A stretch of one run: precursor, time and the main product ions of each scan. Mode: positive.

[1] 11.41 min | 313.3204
m/z	rel_int
130.1701	3
142.0877	100
172.1475	75
201.1140	7
205.0796	3
239.1190	3
285.3410	2
295.3286	5
296.1995	3

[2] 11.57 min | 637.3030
m/z	rel_int
92.0873	3
147.0657	3
164.9297	4
198.9736	17
220.9555	12
228.8665	4
243.8387	4
272.7133	4
294.0785	4
306.8609	3
318.2339	4
337.0225	7
355.9367	3
360.2352	4
387.0912	4
393.0842	16
424.7713	3
443.3182	4
510.2067	12
514.2483	4
525.1810	25
549.1970	12
550.1984	100
551.1945	4
560.0256	3
581.2411	69

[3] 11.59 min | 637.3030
m/z	rel_int
342.2018	3
452.3370	4
509.2325	2
510.1988	4
525.3407	4
549.1796	4
550.2693	32
581.2507	100
581.9559	2
593.0527	4
619.4574	4

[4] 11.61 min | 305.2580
m/z	rel_int
151.1437	2
170.0759	10
204.0309	3
206.1241	32
212.1846	4
222.0778	31
235.0929	4
247.0139	2
259.2805	4
287.2626	13
288.1085	85
305.2570	100

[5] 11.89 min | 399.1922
m/z	rel_int
198.9863	12
255.1000	8
299.1147	100
343.0979	34
381.2690	3

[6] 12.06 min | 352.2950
m/z	rel_int
122.1098	48
122.1128	49
128.9531	94
199.0434	58
220.2464	53
270.2405	100
277.8170	67
282.1610	90
288.0582	60
296.0042	64
304.1430	54
304.8655	55
334.1910	76

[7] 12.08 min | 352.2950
m/z	rel_int
98.9711	7
111.0321	4
122.1081	11
171.1115	16
175.2165	10
178.1761	10
181.1719	11
223.2195	6
225.1851	9
236.0840	6
237.1682	12
256.1678	8
271.1653	4
275.0639	18
278.2513	4
280.2092	6
282.2953	8
289.2769	41
291.3038	5
294.2089	96
294.8949	9
307.2104	27
310.2872	13
320.2953	9
324.1354	8
325.1583	6
334.1922	100
335.2755	38

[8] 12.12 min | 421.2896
m/z	rel_int
93.1210	4
107.1412	5
109.1476	7
111.0912	3
125.1130	6
134.9897	15
153.1159	5
155.0296	31
170.1573	2
171.1089	5
172.1020	100
187.9528	25
260.2109	6
276.0658	70
304.2305	4
305.2629	6
375.4502	9
376.2505	83
403.2619	8
404.3266	2

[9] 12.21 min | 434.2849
m/z	rel_int
98.9840	100
148.0034	12
154.1217	3
171.1486	9
172.1527	6
208.9527	10
210.9499	27
211.9524	3
212.9467	7
312.6897	2
322.9127	3
399.3454	3
417.3549	6

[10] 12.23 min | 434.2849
m/z	rel_int
147.9200	4
151.1739	4
171.0396	4
208.9128	8
209.9583	8
210.9359	20
212.0518	5
212.8524	4
221.1247	5
275.8747	3
286.1534	5
320.9964	53
321.8669	30
322.9691	100
323.9922	25
324.9113	27
371.2368	7
374.1807	5
375.0087	4
376.0126	4
389.2943	10
389.9360	4
398.3127	6
399.4160	9
400.3216	5
416.3197	32
417.3474	51
425.8423	7

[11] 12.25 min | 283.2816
m/z	rel_int
114.0793	3
121.1391	2
128.1105	5
149.0792	2
150.1638	2
156.2026	4
157.1693	3
185.2080	4
213.1711	4
237.1807	2
247.2920	5
248.2021	47
265.1844	17
266.2124	100

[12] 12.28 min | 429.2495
m/z	rel_int
98.9840	100
149.0445	9
167.0553	3
208.9525	27
341.0176	9
359.0276	18

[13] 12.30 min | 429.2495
m/z	rel_int
208.9770	9
318.8810	100
341.0522	18
341.9048	2
411.2855	5

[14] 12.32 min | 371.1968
m/z	rel_int
128.9720	6
147.0271	6
241.1570	9
259.1949	23
268.2197	12
315.1741	8
329.0768	4
353.2765	4
355.0421	100
355.7245	3

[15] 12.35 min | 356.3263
m/z	rel_int
103.0146	11
192.1181	7
250.0053	17
251.1345	8
255.1364	8
256.2353	14
259.1811	14
261.0387	7
263.2861	9
264.1585	6
267.1287	18
268.0859	68
269.0357	36
270.9246	12
280.2328	44
281.1962	14
287.0258	13
293.2509	10
296.2214	32
297.8257	13
310.1463	8
311.2052	100
312.0966	9
318.1758	59
321.2248	35
324.3083	17
338.2156	51
339.3299	58

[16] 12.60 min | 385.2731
m/z	rel_int
97.1084	4
129.0493	9
129.9353	3
131.0366	5
133.1191	3
147.0729	8
155.0484	3
159.1272	7
161.1817	4
171.1230	4
197.1396	4
201.1289	6
211.1342	4
241.2478	15
255.2172	6
280.2345	4
283.2696	4
293.2511	9
295.2143	9
311.2922	5
313.2469	92
331.1311	5
340.1995	28
343.3405	5
347.2746	4
349.3066	4
367.3047	100
368.3379	12

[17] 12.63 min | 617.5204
m/z	rel_int
105.1294	4
111.8703	4
133.0858	8
139.0657	4
179.1875	4
211.7957	4
252.0960	4
266.9046	3
290.8479	4
294.2350	5
302.2339	11
320.2425	100
348.1232	5
349.0346	5
363.0179	5
366.7226	4
519.4197	4
581.4875	63
593.9212	4
599.4977	36

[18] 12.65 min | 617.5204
m/z	rel_int
279.2210	4
302.2778	7
320.2944	15
349.1812	2
355.3296	2
370.3803	2
416.1859	3
418.2373	4
419.1158	3
437.2397	3
461.1793	3
523.4370	2
527.7532	3
530.2185	4
559.4257	3
575.3203	2
580.2526	2
581.5726	57
582.7683	2
599.4759	100
600.4265	42

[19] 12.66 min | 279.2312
m/z	rel_int
95.0821	10
107.1351	6
127.0708	8
135.1201	9
137.1805	4
141.1836	8
149.0294	36
152.1968	6
153.0676	10
156.1140	3
166.9686	6
169.1649	5
174.0695	8
176.9498	11
179.0109	11
187.2040	6
201.1913	9
205.0889	100
223.1094	4
233.2358	16
261.3099	56
263.2804	32

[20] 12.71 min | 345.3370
m/z	rel_int
111.0878	3
232.1460	3
246.1919	2
281.3273	19
282.2927	100
285.1118	4
298.1908	2
313.2605	6
315.9790	2
327.2800	14
328.1719	4

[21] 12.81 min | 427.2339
m/z	rel_int
111.0046	4
128.9461	19
141.0591	2
269.1286	100
286.3429	3
287.1723	30
342.1631	20
382.2607	3
409.2444	5

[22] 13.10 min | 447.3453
m/z	rel_int
85.0770	7
141.1186	66
149.1513	8
149.9545	3
191.0288	5
197.2238	3
211.1567	2
232.2610	2
277.1751	2
289.0479	100
307.1134	29
307.8079	2
311.9510	2
326.0836	3
333.0313	3
341.2876	3
349.3889	4
360.2581	7
384.2802	3
387.1219	4
389.4099	8
391.4391	6
401.1328	3
403.3690	10
412.2910	9
429.2752	52
431.2325	51
438.5195	14

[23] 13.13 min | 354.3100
m/z	rel_int
103.1436	42
137.1798	3
149.1958	5
154.1455	8
165.0946	5
172.1610	3
175.1353	20
184.1832	5
202.9047	3
216.1658	13
222.1668	3
233.1889	4
253.1710	7
267.0075	100
268.0878	4
268.9914	4
270.1239	3
281.0834	3
285.1331	10
297.0947	4
309.7979	16
316.0945	4
318.3371	17
319.3235	7
320.7766	7
332.9236	5
336.2513	25
337.3457	15

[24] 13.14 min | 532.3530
m/z	rel_int
319.1085	4
375.1711	100
431.2337	82
487.2962	29
532.3541	5

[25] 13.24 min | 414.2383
m/z	rel_int
126.1389	9
182.8436	8
186.2094	8
194.1755	8
243.2948	19
245.2440	11
270.2088	16
280.2226	10
283.1425	11
287.2230	25
288.2943	21
311.3352	7
313.1885	16
316.2888	11
320.7687	8
336.2406	69
351.3137	27
352.3223	33
354.2805	75
358.2665	26
367.2804	7
369.2071	43
370.1275	11
372.1706	10
386.3635	7
396.2775	100
397.4005	25
412.2375	21

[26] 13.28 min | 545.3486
m/z	rel_int
173.1677	13
220.9747	7
228.1764	12
237.2348	11
279.2067	10
303.3334	8
325.1837	7
351.1299	14
358.1177	10
361.1167	7
370.2230	9
389.3564	7
447.2229	88
465.3010	8
468.4313	10
472.3792	15
481.3225	11
482.3652	17
483.2686	43
484.1695	37
485.2170	53
499.4990	15
500.4228	39
509.4480	19
526.3217	43
527.2946	100
528.2451	30
535.9582	19

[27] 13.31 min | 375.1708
m/z	rel_int
263.0464	100
319.1089	89
375.1714	21

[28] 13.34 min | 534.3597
m/z	rel_int
432.2763	9
433.2654	20
488.3743	18
489.3478	100

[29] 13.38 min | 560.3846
m/z	rel_int
133.0311	3
227.1747	4
265.1610	3
303.2960	7
304.1718	5
315.1439	7
320.1913	3
321.2437	5
365.3836	11
390.2202	5
393.3327	4
403.2805	26
404.2862	17
413.0948	5
414.4324	3
423.2602	3
425.3498	6
455.4652	3
463.2860	7
468.2326	3
487.1744	8
498.3918	3
515.3785	59
516.4211	100
538.4633	4
542.2825	11
543.3618	31
544.2762	5

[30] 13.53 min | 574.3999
m/z	rel_int
230.2596	7
296.1881	5
322.2386	6
334.1510	9
336.3192	8
387.3571	13
388.2950	21
389.3166	100
390.3562	5
403.2662	18
431.4596	8
457.8318	7
463.1088	8
476.4545	8
487.3068	75
488.9660	6
489.8889	16
497.4979	6
501.3617	5
511.4696	6
514.2361	10
515.3804	6
516.4044	83
529.1686	50
529.9922	10
534.4339	10
556.3986	81
557.3977	9

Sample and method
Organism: Mus musculus
Mass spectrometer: LTQ Orbitrap Velos
Time: 2 days
Material: brain cortex
Extract: MPLEx chloroform/methanol, lipid phase
Treatment: West Nile virus E218A mutant
Strain: C57BL/6J
Method: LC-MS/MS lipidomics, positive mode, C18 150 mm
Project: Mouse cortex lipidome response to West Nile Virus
